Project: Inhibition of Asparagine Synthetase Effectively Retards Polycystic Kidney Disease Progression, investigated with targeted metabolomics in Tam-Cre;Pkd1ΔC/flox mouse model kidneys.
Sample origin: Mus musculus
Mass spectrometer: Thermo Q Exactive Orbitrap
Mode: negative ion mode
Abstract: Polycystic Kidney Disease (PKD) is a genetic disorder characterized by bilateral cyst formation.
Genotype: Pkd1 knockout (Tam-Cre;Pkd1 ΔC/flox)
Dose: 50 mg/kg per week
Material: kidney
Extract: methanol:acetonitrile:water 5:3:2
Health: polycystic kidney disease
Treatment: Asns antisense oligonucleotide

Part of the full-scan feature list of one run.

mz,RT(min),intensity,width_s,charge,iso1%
563.417,3.75,7.8e4,2,-,-
160.062,3.75,7.5e4,3,-,-
145.014,3.75,7.3e4,2,-,-
345.155,3.75,7.2e4,3,-,-
818.547,3.75,6.8e4,4,-,-
125.900,3.75,6.7e4,2,-,-
547.422,3.75,6.6e4,3,-,-
826.561,3.76,5.4e5,3,1,58
782.498,3.76,5.2e5,2,1,59
145.051,3.76,5.0e5,4,-,-
75.009,3.76,3.1e5,1,-,-
766.539,3.76,2.6e5,2,1,41
172.958,3.76,2.4e5,1,-,-
173.082,3.76,2.2e5,3,-,-
115.040,3.76,2.0e5,6,-,-
187.098,3.76,1.9e5,4,-,-
742.539,3.76,1.6e5,2,-,-
121.030,3.76,1.6e5,4,-,-
836.545,3.76,1.4e5,2,1,58
763.445,3.76,1.2e5,1,-,-
819.552,3.76,9.9e4,2,-,-
366.217,3.76,9.5e4,2,-,-
210.008,3.76,9.5e4,1,-,-
465.307,3.76,9.3e4,5,-,-
832.513,3.76,9.2e4,1,-,-
769.953,3.76,8.7e4,1,-,-
778.560,3.76,8.3e4,1,-,-
792.576,3.76,7.0e4,2,-,-
341.109,3.76,7.0e4,1,-,-
750.545,3.76,6.9e4,3,-,-
842.592,3.76,7.9e5,2,1,59
840.576,3.76,7.2e5,2,1,58
828.576,3.76,7.0e5,2,1,44
864.576,3.76,5.8e5,2,1,56
792.532,3.76,5.0e5,2,1,51
892.608,3.76,5.0e5,2,1,62
850.560,3.76,4.7e5,3,1,56
866.592,3.76,4.1e5,2,1,54
878.592,3.76,3.4e5,2,1,59
852.576,3.76,2.9e5,2,-,-
820.564,3.76,2.8e5,2,1,50
761.582,3.76,2.1e5,4,1,40
800.545,3.76,2.1e5,3,1,43
814.561,3.76,2.0e5,3,1,61
90.731,3.76,1.8e5,2,-,-
352.207,3.76,1.8e5,4,-,-
790.560,3.76,1.7e5,3,1,42
747.566,3.76,1.6e5,4,1,45
877.215,3.76,1.4e5,3,1,61
776.543,3.76,1.4e5,2,1,37
89.174,3.76,1.3e5,3,-,-
838.560,3.76,1.1e5,3,-,-
840.532,3.76,9.6e4,2,-,-
872.694,3.76,7.4e4,1,-,-
824.544,3.76,7.1e4,3,-,-
93.846,3.76,6.7e4,2,-,-
417.322,3.76,6.7e4,6,-,-
890.591,3.77,8.1e4,2,-,-
90.843,3.77,7.6e4,2,-,-
319.008,3.77,6.5e4,1,-,-
582.378,3.77,1.3e5,4,1,38
153.869,3.78,1.8e5,3,-,-
155.866,3.78,1.0e5,2,-,-
347.003,3.78,3.8e5,7,1,12
602.346,3.78,3.1e5,1,1,37
144.923,3.78,2.2e5,3,-,-
588.331,3.78,2.0e5,1,1,32
234.976,3.78,1.8e5,2,-,-
161.935,3.78,8.3e4,1,-,-
201.113,3.78,7.8e4,2,-,-
127.001,3.79,7.0e5,2,-,-
160.936,3.79,6.3e5,2,-,-
119.035,3.79,1.5e5,11,-,-
236.971,3.79,7.3e4,2,-,-
452.278,3.79,5.9e5,2,1,23
343.995,3.79,2.8e5,2,-,-
162.931,3.79,2.5e5,1,-,-
626.346,3.79,2.4e5,1,1,31
612.331,3.79,1.4e5,1,1,29
157.087,3.79,1.2e5,8,-,-
156.991,3.79,1.1e5,4,-,-
171.103,3.80,2.5e5,2,-,-
240.908,3.80,1.7e5,2,-,-
201.893,3.80,1.7e5,1,-,-
185.118,3.80,8.1e4,3,-,-
243.160,3.80,6.9e4,1,-,-
119.924,3.80,6.5e4,1,-,-
122.970,3.80,5.9e5,1,-,-
278.870,3.80,5.2e5,1,-,-
96.960,3.80,4.7e5,2,-,-
118.924,3.80,4.1e5,2,-,-
242.176,3.80,1.8e5,1,-,-
280.866,3.80,1.7e5,1,-,-
416.814,3.80,1.6e5,1,-,-
418.810,3.80,1.6e5,1,-,-
180.941,3.80,1.1e5,1,-,-
320.880,3.80,1.1e5,1,-,-
436.821,3.80,9.6e4,1,-,-
279.870,3.80,9.5e4,1,-,-
318.885,3.80,8.5e4,1,-,-
277.874,3.81,4.6e5,2,-,-
356.848,3.81,4.4e5,1,1,22
98.972,3.81,4.0e5,2,-,-
191.020,3.81,3.9e5,4,-,-
354.852,3.81,3.5e5,1,1,22
199.897,3.81,2.5e5,2,-,-
568.362,3.81,2.2e5,3,1,32
238.912,3.81,2.0e5,2,-,-
554.346,3.81,1.7e5,3,1,28
281.249,3.81,1.7e5,4,1,19
213.150,3.81,1.6e5,1,-,-
176.949,3.81,1.5e5,2,-,-
178.945,3.81,1.4e5,2,-,-
88.988,3.81,1.4e5,4,-,-
123.902,3.81,1.3e5,13,-,-
236.916,3.81,1.0e5,2,-,-
484.364,3.81,9.2e4,3,-,-
164.889,3.81,8.5e4,1,-,-
156.997,3.81,8.1e4,2,-,-
301.907,3.81,7.9e4,1,-,-
429.213,3.81,7.8e4,2,-,-
311.169,3.81,7.5e4,2,-,-
144.977,3.81,6.8e4,2,-,-
292.899,3.81,6.6e4,1,-,-
204.904,3.81,1.4e5,2,-,-
575.104,3.81,1.3e5,2,1,26
96.976,3.81,1.1e5,3,-,-
572.104,3.81,9.0e4,2,-,-
573.103,3.81,8.2e4,2,-,-
202.903,3.81,7.9e4,3,-,-
574.104,3.81,7.7e4,1,-,-
312.856,3.81,6.6e4,3,-,-
238.870,3.82,2.7e5,18,-,-
478.294,3.82,2.2e5,2,1,28
197.901,3.82,1.9e5,2,-,-
295.130,3.82,1.4e5,4,-,-
630.341,3.82,8.8e4,1,-,-
201.904,3.82,7.5e4,3,-,-
162.893,3.82,6.4e5,5,-,-
160.893,3.82,4.0e5,9,-,-
159.894,3.82,3.9e5,8,-,-
240.871,3.82,3.8e5,18,-,-
156.895,3.82,3.4e5,5,-,-
161.894,3.82,2.3e5,7,-,-
164.896,3.82,2.3e5,18,-,-
352.856,3.82,9.7e4,2,-,-
157.123,3.83,2.9e5,2,1,9
237.871,3.83,2.6e5,18,-,-
234.872,3.83,2.2e5,18,-,-
274.879,3.83,2.0e5,3,-,-
239.871,3.83,1.6e5,18,-,-
279.233,3.83,1.5e5,3,1,18
522.238,3.83,1.1e5,6,2,59
383.317,3.83,7.0e4,5,-,-
158.893,3.83,2.1e5,10,-,-
236.870,3.83,1.4e5,18,-,-
482.349,3.83,1.0e5,3,1,24
171.139,3.84,2.4e5,1,-,-
588.331,3.84,1.5e5,2,1,32
172.998,3.84,8.8e4,7,-,-
818.556,3.84,8.7e4,5,1,60
578.346,3.84,4.3e5,2,1,28
602.346,3.84,3.1e5,2,1,33
564.331,3.84,2.4e5,2,1,28
608.357,3.84,1.8e5,1,-,-
242.873,3.84,1.5e5,18,-,-
552.331,3.84,7.2e4,2,-,-
378.241,3.85,9.6e4,2,-,-
580.326,3.85,9.6e4,2,1,30
271.228,3.85,7.7e4,4,-,-
348.001,3.86,2.6e5,9,-,-
96.970,3.86,1.8e5,18,-,-
269.212,3.86,9.0e4,7,-,-
339.003,3.87,8.9e4,10,-,-
78.919,3.88,4.6e5,8,-,-
195.906,3.88,7.4e5,7,1,8
199.170,3.89,9.0e4,4,-,-
272.883,3.90,5.1e5,11,-,-
78.919,3.90,4.0e5,5,-,-
273.883,3.90,1.1e5,12,-,-
176.895,3.90,7.1e4,11,-,-
192.911,3.91,2.4e5,23,-,-
341.796,3.91,7.2e4,16,-,-
118.927,3.92,1.9e5,9,-,-
338.795,3.92,3.1e5,17,-,-
83.025,3.93,2.0e5,8,-,-
296.829,3.93,1.9e5,11,-,-
400.763,3.93,7.4e4,11,-,-
217.854,3.94,5.1e5,14,-,-
94.981,3.94,5.2e5,11,-,-
234.820,3.94,6.5e4,6,-,-
118.927,3.95,1.7e5,2,-,-
117.929,3.95,6.4e5,2,-,-
340.796,3.95,4.3e5,17,-,-
256.846,3.95,2.6e5,15,-,-
316.890,3.95,1.6e5,18,-,-
336.796,3.96,1.6e5,17,-,-
195.906,3.96,5.5e5,4,-,-
292.837,3.96,2.9e5,12,1,19
337.796,3.96,2.8e5,17,-,-
